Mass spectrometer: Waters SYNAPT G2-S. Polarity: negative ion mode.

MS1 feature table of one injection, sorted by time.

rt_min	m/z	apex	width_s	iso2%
0.12	475.774	1.6e2	43	-
0.14	276.845	1.5e2	17	-
0.14	227.882	1.3e2	4	-
0.14	538.716	1.3e2	5	-
0.14	156.958	9.9e1	11	-
0.16	347.810	2.3e2	17	-
0.16	520.846	1.9e2	5	-
0.17	210.949	2.3e2	13	-
0.17	245.893	2.0e2	8	-
0.17	452.801	1.4e2	6	-
0.17	452.863	1.4e2	11	-
0.17	240.873	1.2e2	9	-
0.17	435.853	9.2e1	7	-
0.19	377.855	1.3e2	10	-
0.19	458.816	1.2e2	6	-
0.19	390.890	9.7e1	14	-
0.21	263.839	1.7e2	6	-
0.21	352.828	1.5e2	8	-
0.21	330.815	1.4e2	5	-
0.21	358.835	1.4e2	8	-
0.21	306.865	1.2e2	14	-
0.21	387.784	1.1e2	17	-
0.21	206.971	1.1e2	8	-
0.21	243.864	7.5e1	13	-
0.23	316.825	1.8e2	4	-
0.23	281.832	1.3e2	18	-
0.23	254.925	1.0e2	9	-
0.23	220.889	1.0e2	19	-
0.23	159.893	8.9e1	9	-
0.24	291.863	2.1e2	14	-
0.24	246.861	1.9e2	12	-
0.24	208.959	1.6e2	13	-
0.24	280.836	1.4e2	28	-
0.24	179.882	1.4e2	7	-
0.24	305.794	1.4e2	12	-
0.24	631.177	1.3e2	7	-
0.24	158.934	1.2e2	10	-
0.24	268.847	1.2e2	17	-
0.24	389.783	1.0e2	8	-
0.24	517.750	9.5e1	6	-
0.24	330.853	8.9e1	5	-
0.24	396.769	6.6e1	8	-
0.26	321.857	1.2e2	11	-
0.28	335.828	2.0e2	3	-
0.28	120.944	1.5e2	10	-
0.28	273.863	1.2e2	9	-
0.28	136.983	8.0e1	12	-
0.29	219.847	2.1e2	10	-
0.29	133.931	7.2e1	7	-
0.31	261.842	2.5e2	6	-
0.31	389.772	2.3e2	5	-
0.31	246.856	1.8e2	6	-
0.31	218.868	1.4e2	13	-
0.31	135.914	1.4e2	13	-
0.31	218.903	1.4e2	13	-
0.31	359.846	1.3e2	10	-
0.31	297.840	1.1e2	15	-
0.31	289.935	9.9e1	19	-
0.31	365.884	9.5e1	6	-
0.33	200.880	2.4e2	17	-
0.33	338.817	2.3e2	7	-
0.33	356.828	1.6e2	26	-
0.33	117.928	1.4e2	26	-
0.33	246.891	9.5e1	9	-
0.35	446.843	2.3e2	9	-
0.35	261.846	1.9e2	24	-
0.35	201.878	1.6e2	10	-
0.35	287.828	1.6e2	17	-
0.35	459.829	1.4e2	19	-
0.35	374.803	1.2e2	9	-
0.35	315.920	9.7e1	13	-
0.37	322.902	2.2e2	27	-
0.37	358.841	1.5e2	15	-
0.37	435.853	1.4e2	14	-
0.37	278.847	1.4e2	10	-
0.37	347.802	1.1e2	12	-
0.37	459.815	8.8e1	7	-
0.39	264.871	1.9e2	21	-
0.39	316.822	1.2e2	17	-
0.39	263.833	1.1e2	8	-
0.41	235.924	1.7e2	27	-
0.41	234.869	1.5e2	18	-
0.41	175.958	1.4e2	28	-
0.41	377.855	1.2e2	11	-
0.41	160.893	1.1e2	9	-
0.43	415.784	2.1e2	8	-
0.43	101.941	1.8e2	17	-
0.43	263.843	1.2e2	12	-
0.43	374.846	8.9e1	14	-
0.44	244.876	2.5e2	8	-
0.44	247.894	2.1e2	12	-
0.44	413.803	2.1e2	15	-
0.44	452.858	2.0e2	20	-
0.44	290.884	2.0e2	18	-
0.44	396.784	1.9e2	26	-
0.44	387.788	1.5e2	15	-
0.44	278.878	1.2e2	11	-
0.46	176.898	1.8e2	25	-
0.46	378.851	1.4e2	13	-
0.46	243.860	1.3e2	7	-
0.46	136.932	1.2e2	21	-
0.46	430.773	1.1e2	10	-
0.48	371.838	2.0e2	26	-
0.48	186.855	1.3e2	11	-
0.48	396.797	1.3e2	8	-
0.48	526.805	9.9e1	5	-
0.48	166.924	9.3e1	7	-
0.48	136.983	8.9e1	8	-
0.48	161.924	7.4e1	9	-
0.48	375.843	7.1e1	5	-
0.49	458.817	1.4e2	14	-
0.49	295.860	1.4e2	13	-
0.49	332.858	1.1e2	21	-
0.49	322.909	1.0e2	9	-
0.51	389.769	2.3e2	12	-
0.51	187.881	1.9e2	17	-
0.51	172.884	9.1e1	8	-
0.51	395.870	8.1e1	9	-
0.51	280.856	8.0e1	7	-
0.51	276.842	6.4e1	8	-
0.53	341.862	2.3e2	8	-
0.53	310.928	2.0e2	11	-
0.53	114.990	1.7e2	7	-
0.53	191.018	1.3e2	16	-
0.53	180.923	1.3e2	8	-
0.53	214.871	8.2e1	7	-
0.55	218.865	2.4e2	33	-
0.55	391.839	1.9e2	8	-
0.55	265.827	1.7e2	31	-
0.55	330.837	1.4e2	23	-
0.55	278.852	1.2e2	8	-
0.55	483.768	9.4e1	7	-
0.56	238.889	1.9e2	13	-
0.56	402.804	1.4e2	12	-
0.56	440.886	1.2e2	15	-
0.56	159.892	1.1e2	14	-
0.56	102.956	9.2e1	12	-
0.58	102.971	2.3e2	24	-
0.58	270.888	1.2e2	7	-
0.58	118.942	1.1e2	8	-
0.58	396.781	1.1e2	9	-
0.58	349.793	7.5e1	8	-
0.60	384.869	2.1e2	10	-
0.60	248.910	2.0e2	22	-
0.60	297.898	1.8e2	4	-
0.60	247.845	1.7e2	11	-
0.60	455.777	1.1e2	13	-
0.60	323.841	1.1e2	7	-
0.60	374.803	9.9e1	5	-
0.61	282.858	2.4e2	8	-
0.61	210.949	2.3e2	12	-
0.61	263.840	1.9e2	14	-
0.61	208.960	1.6e2	22	-
0.61	421.808	1.6e2	14	-
0.61	268.866	1.3e2	14	-
0.61	374.854	1.2e2	8	-
0.61	414.764	1.2e2	9	-
0.61	362.785	6.5e1	12	-
0.63	182.907	1.7e2	10	-
0.63	177.902	1.4e2	9	-
0.63	203.902	1.4e2	8	-
0.63	372.899	7.9e1	8	-
0.63	399.787	6.4e1	11	-
0.65	341.845	2.1e2	14	-
0.65	149.008	2.1e2	14	-
0.65	514.831	1.3e2	12	-
0.67	338.812	1.7e2	9	-
0.67	240.873	1.5e2	10	-
0.67	330.816	1.4e2	22	-
0.67	306.860	1.4e2	13	-
0.67	268.848	1.2e2	16	-
0.67	265.822	1.1e2	10	-
0.67	481.795	1.0e2	7	-
0.67	292.926	8.8e1	11	-
0.67	362.815	7.1e1	12	-
0.68	240.868	2.0e2	8	-
0.68	352.821	1.7e2	44	-
0.68	428.793	1.6e2	12	-
0.68	160.891	1.4e2	31	-
0.68	162.954	1.0e2	10	-
0.68	396.845	9.9e1	10	-
0.68	305.794	6.3e1	9	-
0.71	391.823	2.5e2	21	-
0.71	265.829	2.0e2	8	-
0.71	102.972	1.5e2	7	-
0.71	256.850	1.4e2	18	-
0.71	349.854	1.2e2	12	-
0.71	238.893	1.0e2	12	-
0.71	202.911	9.6e1	14	-
0.73	291.865	2.1e2	17	-
0.73	207.930	1.3e2	15	-
0.73	280.834	9.8e1	8	-
0.73	281.833	8.7e1	6	-
0.73	135.914	8.6e1	9	-
0.75	276.843	2.3e2	13	-
0.75	162.893	1.7e2	12	-
0.75	243.863	1.3e2	5	-
0.75	326.842	1.2e2	26	-
0.75	214.873	1.2e2	7	-
0.75	256.952	1.1e2	8	-
0.75	380.819	9.4e1	12	-
0.75	483.779	6.8e1	6	-
0.76	321.856	2.4e2	24	-
0.76	313.845	2.1e2	16	-
0.76	406.803	2.1e2	5	-
0.76	281.851	2.0e2	14	-
0.76	230.955	1.3e2	13	-
0.76	300.908	1.3e2	11	-
0.76	182.953	1.2e2	11	-
0.76	156.955	9.5e1	9	-
0.76	166.865	8.7e1	21	-
0.78	165.902	1.8e2	21	-
0.78	101.941	1.8e2	23	-
0.78	338.816	1.6e2	13	-
0.78	227.884	1.5e2	14	-
0.78	287.829	1.4e2	10	-
0.78	378.850	1.3e2	5	-
0.78	401.831	1.2e2	9	-
0.80	258.989	2.4e2	10	-
0.80	278.878	1.6e2	16	-
0.80	452.855	1.4e2	4	-
0.80	191.020	1.3e2	17	-
0.80	295.859	1.1e2	13	-
0.80	309.868	9.6e1	12	-
0.80	329.872	8.6e1	7	-
0.81	176.899	1.8e2	15	-
0.81	464.773	1.7e2	18	-
0.81	465.780	1.6e2	12	-
0.81	172.882	1.2e2	9	-
0.81	396.847	1.1e2	5	-
0.81	343.845	9.6e1	10	-
0.83	397.798	1.9e2	21	-
0.83	159.893	1.6e2	10	-
0.83	280.839	1.3e2	8	-
0.83	352.850	1.2e2	18	-
0.85	247.853	2.1e2	17	-
0.85	384.868	2.0e2	8	-
0.85	317.877	1.5e2	24	-
0.85	148.899	1.4e2	31	-
0.85	210.952	1.3e2	8	-
0.85	481.788	7.8e1	8	-
0.85	377.854	7.7e1	15	-
0.87	238.889	2.1e2	10	-
0.87	321.852	1.7e2	22	-
0.87	374.805	1.6e2	15	-
0.88	117.929	1.3e2	10	-
0.88	349.849	9.5e1	12	-
0.90	245.895	2.2e2	13	-
0.90	328.861	1.8e2	6	-
0.90	200.882	1.5e2	6	-
0.90	396.791	1.3e2	5	-
0.90	365.883	1.2e2	6	-
0.90	344.836	1.0e2	8	-
0.90	177.902	1.0e2	11	-
0.90	262.868	8.5e1	5	-
0.92	227.883	1.6e2	8	-
0.93	306.866	1.6e2	14	-
0.93	371.836	1.6e2	15	-
0.95	323.838	2.3e2	6	-
0.95	367.796	1.4e2	6	-
0.97	291.885	2.6e2	10	-
0.97	281.853	2.4e2	22	-
0.97	323.858	1.6e2	9	-
0.97	247.893	1.6e2	11	-
0.97	196.916	9.0e1	12	-
0.99	244.881	2.1e2	29	-
0.99	385.873	1.9e2	6	-
1.00	278.913	2.2e2	5	-
1.00	384.813	2.1e2	13	-
1.00	316.824	2.0e2	8	-
1.00	282.851	1.9e2	10	-
1.00	289.934	1.9e2	7	-
1.00	120.944	1.7e2	13	-
1.00	247.891	1.6e2	14	-
1.00	368.835	1.5e2	8	-
1.00	238.865	1.3e2	6	-
1.00	430.862	1.3e2	7	-
1.00	186.872	1.0e2	10	-
1.00	131.969	7.2e1	10	-
1.02	332.860	2.5e2	13	-
1.02	196.883	2.3e2	12	-
1.02	118.966	2.0e2	21	-
1.02	162.955	1.7e2	8	-
1.02	266.876	1.7e2	7	-
1.02	168.890	1.7e2	8	-
1.02	146.938	1.7e2	16	-
1.02	190.927	1.5e2	21	-
1.02	184.904	1.5e2	13	-
1.02	332.795	1.2e2	7	-
1.02	226.965	1.2e2	11	-
1.02	268.847	1.0e2	7	-
1.05	375.815	1.7e2	19	-
1.05	440.886	1.6e2	20	-
1.05	264.872	1.4e2	39	-
1.05	462.807	1.3e2	10	-
1.05	132.904	1.3e2	8	-
1.05	246.866	1.2e2	14	-
1.05	300.909	1.0e2	10	-
1.05	315.829	9.8e1	10	-
1.07	241.885	2.5e2	7	-
1.07	210.948	2.0e2	20	-
1.07	166.910	1.7e2	22	-
1.07	136.940	1.7e2	13	-
1.07	372.900	1.5e2	17	-
1.08	310.930	1.9e2	8	-
1.08	268.866	1.7e2	26	-
1.08	459.829	1.4e2	17	-
1.08	256.955	1.4e2	10	-
1.10	176.900	2.4e2	6	-
1.10	396.843	1.5e2	16	-
1.10	349.861	1.4e2	6	-
1.10	224.937	1.4e2	14	-
1.10	406.806	1.3e2	14	-
1.10	424.819	1.0e2	7	-
1.10	246.884	9.1e1	12	-
1.12	235.925	2.4e2	6	-
1.12	358.838	2.2e2	18	-
1.12	297.899	2.2e2	6	-
1.12	365.886	2.1e2	7	-
1.12	427.855	2.1e2	16	-
1.12	118.942	1.5e2	14	-
1.12	397.857	1.5e2	27	-
1.12	359.869	1.4e2	35	-
1.12	400.846	1.4e2	22	-
1.12	280.837	1.4e2	31	-
1.12	245.892	1.3e2	14	-
1.12	377.850	1.3e2	6	-
1.13	271.872	2.0e2	19	-
1.13	218.982	1.8e2	9	-
1.13	458.820	1.6e2	9	-
1.13	225.867	1.1e2	10	-
1.13	340.865	1.1e2	6	-
1.15	184.949	2.6e2	13	-
1.15	247.854	2.3e2	8	-
1.15	313.845	1.7e2	6	-
1.15	206.972	1.2e2	15	-
1.15	250.895	1.2e2	17	-
1.15	344.832	1.1e2	8	-
1.15	234.869	7.4e1	6	-
1.17	245.876	1.4e2	22	-
1.19	210.951	2.5e2	8	-
1.19	262.868	2.2e2	9	-
1.19	124.007	1.1e2	5	-
1.19	474.790	8.8e1	8	-
1.20	368.892	2.0e2	8	-
1.20	117.928	1.6e2	19	-
1.20	197.891	1.4e2	8	-
1.20	275.902	9.4e1	10	-
1.22	178.978	1.5e2	6	-
1.22	263.842	1.4e2	11	-
1.22	287.830	1.1e2	18	-
1.22	385.872	1.0e2	5	-
1.22	182.953	1.0e2	26	-
1.24	291.864	1.7e2	9	-
1.24	262.844	1.3e2	6	-
1.24	374.807	1.2e2	18	-
1.24	375.844	1.1e2	16	-
1.25	247.858	2.0e2	16	-
1.25	186.854	1.5e2	12	-
1.25	177.902	1.5e2	17	-
1.25	389.775	1.5e2	10	-
1.25	187.881	1.4e2	7	-
1.25	312.812	1.3e2	9	-
1.25	294.885	1.3e2	6	-
1.27	315.828	2.1e2	6	-
1.27	229.873	2.1e2	14	-
1.27	201.833	1.9e2	4	-
1.27	125.873	1.6e2	5	-
1.27	156.895	1.6e2	6	-
1.27	136.932	1.5e2	34	-
1.27	306.855	1.5e2	8	-
1.27	186.872	1.3e2	13	-
1.29	305.798	1.5e2	11	-
1.29	166.866	1.5e2	14	-
1.29	136.891	1.5e2	7	-
1.29	162.893	1.3e2	24	-
1.29	223.839	1.3e2	5	-
1.29	120.937	1.2e2	16	-
1.29	166.910	9.1e1	7	-
1.29	300.846	8.9e1	8	-
1.31	176.899	2.2e2	27	-
1.31	211.907	1.7e2	38	-
1.31	172.881	1.5e2	11	-
1.31	263.830	1.3e2	12	-
1.31	165.901	1.1e2	9	-
1.31	170.996	1.1e2	5	-
1.31	278.851	9.1e1	6	-
1.32	407.843	1.3e2	9	-
1.34	402.808	1.2e2	13	-
1.34	272.880	8.6e1	10	-
1.36	238.889	2.0e2	25	-
1.36	191.946	1.6e2	7	-
1.36	375.817	1.6e2	9	-
1.36	175.959	1.4e2	14	-
1.36	396.845	1.3e2	9	-
1.39	365.807	2.7e2	24	-
1.39	396.791	2.0e2	8	-
1.39	340.865	1.9e2	11	-
1.39	345.816	1.8e2	19	-
1.39	276.844	1.8e2	11	-
